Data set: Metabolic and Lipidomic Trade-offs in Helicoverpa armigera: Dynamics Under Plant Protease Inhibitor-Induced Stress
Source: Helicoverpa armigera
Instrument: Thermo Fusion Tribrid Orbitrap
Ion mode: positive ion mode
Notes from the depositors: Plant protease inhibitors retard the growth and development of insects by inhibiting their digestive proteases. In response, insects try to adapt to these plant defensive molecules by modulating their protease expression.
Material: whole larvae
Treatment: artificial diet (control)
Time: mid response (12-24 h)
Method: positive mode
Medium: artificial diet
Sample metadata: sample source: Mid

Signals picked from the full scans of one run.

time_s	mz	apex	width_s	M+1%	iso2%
741	629.5120	5.3e5	12	38	-
741	760.6279	4.2e5	18	-	-
741	850.5547	2.4e5	16	-	-
741	719.6074	2.2e5	14	-	-
741	620.5606	1.8e5	14	-	-
741	950.8020	1.6e5	14	-	-
741	587.5011	1.6e5	16	-	-
741	786.5105	1.2e5	16	-	-
741	584.4733	1.0e5	23	-	-
743	597.4855	6.5e5	11	38	-
743	654.6030	4.5e5	11	46	-
743	539.5036	4.3e5	12	-	-
743	644.5588	2.2e5	9	-	-
743	571.4697	2.0e5	9	-	-
743	673.4806	2.0e5	7	-	-
743	774.5409	1.9e5	5	-	-
743	614.4840	1.8e5	18	-	-
743	759.6041	1.7e5	9	-	-
743	765.6426	1.7e5	7	-	-
743	297.2422	1.4e5	12	-	-
743	243.2105	1.3e5	14	-	-
743	944.5584	1.3e5	18	-	-
743	279.1588	9.3e4	11	-	-
745	598.5773	7.9e5	12	38	-
745	693.5641	6.8e5	16	43	-
745	1184.0025	6.8e5	7	93	-
745	650.5718	6.7e5	14	46	-
745	659.4832	6.6e5	9	-	-
745	1155.0476	6.0e5	9	51	63
745	632.5592	5.4e5	12	-	-
745	607.4698	4.9e5	5	-	-
745	602.5481	3.8e5	9	33	-
745	1184.0599	3.7e5	7	46	-
745	261.2212	3.2e5	16	-	-
745	614.5486	2.3e5	12	-	-
745	948.7859	2.2e5	23	-	-
745	872.7345	1.8e5	16	-	-
745	429.3725	1.5e5	30	-	-
745	1019.7782	1.3e5	11	-	-
747	562.5559	8.7e5	14	50	-
747	633.4860	8.4e5	12	34	-
747	856.6826	4.3e5	9	82	-
747	566.5129	3.3e5	12	56	-
747	800.6601	3.2e5	9	-	-
747	653.5700	2.0e5	12	-	-
747	511.4720	1.3e5	23	-	-
747	556.5295	9.7e4	11	-	-
747	1180.7758	8.5e4	32	-	-
748	684.2034	7.8e5	11	54	46
748	569.5142	3.5e5	12	-	-
748	730.5383	7.6e4	14	-	-
750	1181.0644	7.0e5	9	78	39
750	480.5139	7.0e5	11	35	-
750	548.5039	2.1e5	16	-	-
750	890.7444	1.3e5	11	-	-
752	685.4991	5.0e5	14	-	-
752	878.7454	5.0e5	18	72	-
752	552.5349	2.3e5	13	-	-
752	949.7899	1.3e5	16	-	-
752	636.5917	1.1e5	16	-	-
752	606.5453	8.8e4	9	-	-
754	659.5012	9.8e5	14	44	-
754	902.7452	5.7e5	40	54	-
754	711.5147	4.3e5	16	62	-
754	796.6214	4.3e5	31	40	-
754	638.5402	4.2e5	14	-	-
754	823.6027	2.9e5	31	-	-
754	876.7294	2.1e5	21	73	-
754	311.1851	1.3e5	21	-	-
754	868.5424	6.7e4	7	-	-
756	582.5826	8.0e5	14	41	-
756	341.3048	5.4e5	13	26	-
756	669.5433	4.5e5	15	50	-
756	524.5403	3.1e5	11	41	-
756	800.5567	2.9e5	18	35	-
756	826.6333	2.9e5	33	49	-
756	883.7009	2.2e5	33	58	-
756	463.4874	9.0e4	15	-	-
757	916.7621	8.4e4	18	-	-
759	668.6189	3.7e5	15	52	-
759	666.5677	3.6e5	13	44	-
759	607.5858	3.5e5	11	-	-
759	811.6286	3.2e5	18	-	-
759	802.5688	2.6e5	22	64	-
759	756.5560	2.6e5	20	-	-
759	667.6073	1.2e5	14	-	-
759	779.5075	1.1e5	15	-	-
761	606.5825	4.7e5	13	-	-
761	658.5745	3.1e5	13	41	-
761	588.5719	2.9e5	11	-	-
761	646.5744	2.7e5	13	-	-
761	447.1168	1.9e5	108	-	-
761	951.7062	1.8e5	22	75	-
763	933.7161	9.7e5	24	64	-
763	822.5981	5.3e5	38	-	-
763	788.6721	3.3e5	20	-	-
763	788.5491	2.3e5	22	43	-
763	634.5754	2.1e5	22	38	-
763	958.7892	1.8e5	26	-	-
763	783.6099	1.5e5	9	-	-
763	740.6398	1.4e5	18	-	-
763	197.4063	1.2e5	20	-	-
763	690.6026	1.2e5	9	-	-
763	1021.7953	1.0e5	9	-	-
765	626.5723	9.8e5	13	48	-
765	616.5643	7.6e5	15	43	-
765	789.5762	6.2e5	18	-	-
765	568.5300	4.7e5	24	45	-
765	197.1528	4.0e5	18	-	-
765	823.6307	3.5e5	15	50	-
765	599.5012	3.1e5	18	45	-
765	810.0912	2.6e5	13	-	-
765	622.5771	2.5e5	15	-	-
765	197.1557	2.5e5	18	-	-
765	911.7534	1.9e5	11	-	-
765	804.6572	1.5e5	11	-	-
766	788.6599	9.2e5	18	-	-
766	794.6041	6.7e5	15	57	33
766	811.1006	6.7e5	13	-	-
766	832.6540	5.1e5	16	57	-
766	631.5276	3.7e5	13	40	-
766	633.5072	3.5e5	16	42	-
766	354.4093	2.5e5	45	-	-
766	788.6841	2.4e5	13	-	-
766	799.0998	2.2e5	13	-	-
766	197.4034	1.9e5	18	-	-
766	573.4856	1.7e5	16	-	-
766	766.6557	1.4e5	15	-	-
766	890.7459	1.4e5	20	-	-
766	767.6596	1.4e5	7	-	-
766	792.5888	1.3e5	40	-	-
766	908.7033	1.1e5	31	-	-
768	799.6079	4.6e5	15	-	-
768	826.5730	4.1e5	15	45	-
768	746.6062	3.3e5	22	-	-
768	868.5582	2.3e5	13	85	52
768	710.6291	2.0e5	13	63	-
768	852.5691	1.5e5	11	-	-
768	898.7198	1.2e5	13	-	-
768	355.4127	9.9e4	18	-	-
768	931.7010	9.3e4	18	-	-
768	1189.9085	8.4e4	9	-	-
770	652.5878	8.8e5	15	48	-
770	849.6079	3.9e5	11	45	-
770	796.1095	3.3e5	13	68	-
770	862.6292	2.7e5	9	64	-
770	657.5437	2.7e5	15	-	-
770	805.5547	1.0e5	30	-	-
772	626.6086	6.4e5	13	60	-
772	701.5476	5.2e5	7	-	-
772	668.6555	4.9e5	13	46	-
772	466.4984	3.5e5	13	45	-
772	659.5233	2.9e5	9	43	-
772	957.7880	2.6e5	46	-	-
772	946.5741	2.5e5	16	80	-
772	704.6165	1.8e5	11	-	-
772	907.7007	1.6e5	39	-	-
772	648.5903	1.6e5	7	-	-
772	913.6904	1.4e5	15	-	-
772	567.5347	1.3e5	13	-	-
774	682.6347	9.2e5	13	44	-
774	593.5982	8.1e5	13	36	-
774	1188.0340	4.5e5	9	67	-
774	295.2630	4.4e5	22	-	-
774	660.5904	3.2e5	13	-	-
774	892.7606	2.4e5	35	59	-
774	897.7160	1.8e5	37	-	-
776	602.5872	5.8e5	13	-	-
776	768.6293	4.0e5	11	56	-
776	632.5973	9.5e4	28	-	-
777	687.5150	9.5e5	17	50	9
777	620.5980	8.1e5	13	38	-
777	608.5981	6.0e5	13	44	-
777	908.7343	4.8e5	13	61	-
777	635.5013	4.7e5	13	40	-
777	590.5874	2.1e5	11	44	-
777	882.7179	1.7e5	15	-	-
779	758.2226	7.3e5	11	62	47
779	791.6632	6.6e5	15	58	21
779	716.6404	6.4e5	15	40	-
779	597.5454	5.9e5	11	35	-
779	341.3048	5.8e5	15	21	-
779	605.5504	4.6e5	15	39	-
779	623.5611	3.6e5	11	-	-
779	953.7215	2.7e5	28	57	-
779	721.5953	2.7e5	17	-	-
779	508.5451	2.6e5	7	-	-
779	755.5029	2.6e5	17	-	-
779	713.5314	2.2e5	15	48	-
779	698.2550	2.0e5	9	-	-
779	592.5664	1.5e5	11	-	-
779	296.2664	1.0e5	18	-	-
779	806.6870	9.7e4	15	-	-
779	871.7224	9.1e4	13	-	-
779	583.5493	8.7e4	25	-	-
779	889.7506	8.2e4	9	-	-
781	784.6825	9.0e5	9	55	-
781	915.7735	2.9e5	9	-	-
781	661.5177	2.9e5	15	46	-
781	642.5677	2.3e5	15	48	-
